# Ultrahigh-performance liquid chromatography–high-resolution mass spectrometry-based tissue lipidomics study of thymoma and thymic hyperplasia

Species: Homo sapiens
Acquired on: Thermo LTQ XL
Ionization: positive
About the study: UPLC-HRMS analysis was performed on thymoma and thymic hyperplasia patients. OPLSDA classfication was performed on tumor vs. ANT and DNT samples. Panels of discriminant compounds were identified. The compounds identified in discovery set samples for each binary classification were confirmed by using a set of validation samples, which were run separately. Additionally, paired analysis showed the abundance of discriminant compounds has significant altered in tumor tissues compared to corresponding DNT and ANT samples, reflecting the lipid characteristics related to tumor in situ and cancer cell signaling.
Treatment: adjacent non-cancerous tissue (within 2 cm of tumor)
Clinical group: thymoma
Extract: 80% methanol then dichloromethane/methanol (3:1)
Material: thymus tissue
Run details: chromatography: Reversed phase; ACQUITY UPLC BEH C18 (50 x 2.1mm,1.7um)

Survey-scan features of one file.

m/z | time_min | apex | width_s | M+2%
284.206 | 6.07 | 2.8e3 | 35 | -
112.050 | 6.09 | 4.1e3 | 25 | -
796.626 | 6.09 | 2.9e3 | 32 | -
360.361 | 6.09 | 2.9e3 | 60 | -
719.566 | 6.11 | 6.3e3 | 11 | -
822.643 | 6.11 | 2.8e3 | 49 | -
836.593 | 6.13 | 1.0e4 | 19 | -
824.658 | 6.13 | 7.3e3 | 23 | -
196.810 | 6.13 | 6.5e3 | 8 | -
303.308 | 6.13 | 2.8e3 | 15 | -
240.268 | 6.16 | 2.3e4 | 8 | -
686.554 | 6.16 | 3.9e3 | 40 | -
631.494 | 6.16 | 3.0e3 | 10 | -
141.113 | 6.20 | 1.5e4 | 42 | -
241.252 | 6.20 | 4.5e3 | 11 | -
283.299 | 6.20 | 4.1e3 | 10 | -
143.154 | 6.22 | 1.5e4 | 34 | -
813.577 | 6.22 | 1.5e4 | 21 | -
196.812 | 6.22 | 6.9e3 | 4 | -
654.564 | 6.22 | 2.9e3 | 18 | -
815.082 | 6.22 | 2.8e3 | 17 | -
744.551 | 6.24 | 1.1e4 | 10 | -
632.606 | 6.26 | 4.4e3 | 63 | -
814.079 | 6.28 | 1.4e4 | 19 | -
157.133 | 6.28 | 4.0e3 | 30 | -
556.527 | 6.31 | 5.6e3 | 9 | -
576.548 | 6.31 | 4.6e3 | 10 | -
600.517 | 6.31 | 3.6e3 | 15 | -
171.149 | 6.37 | 4.8e4 | 322 | -
117.138 | 6.37 | 4.4e4 | 155 | -
582.506 | 6.37 | 4.2e3 | 10 | -
103.122 | 6.39 | 2.3e4 | 347 | -
130.086 | 6.39 | 1.9e4 | 262 | -
196.815 | 6.39 | 5.7e3 | 8 | -
832.581 | 6.39 | 2.8e3 | 11 | -
104.106 | 6.43 | 2.7e4 | 349 | -
195.122 | 6.43 | 2.3e4 | 212 | -
850.672 | 6.43 | 4.3e3 | 27 | -
523.598 | 6.43 | 3.6e3 | 80 | -
802.592 | 6.43 | 3.4e3 | 11 | -
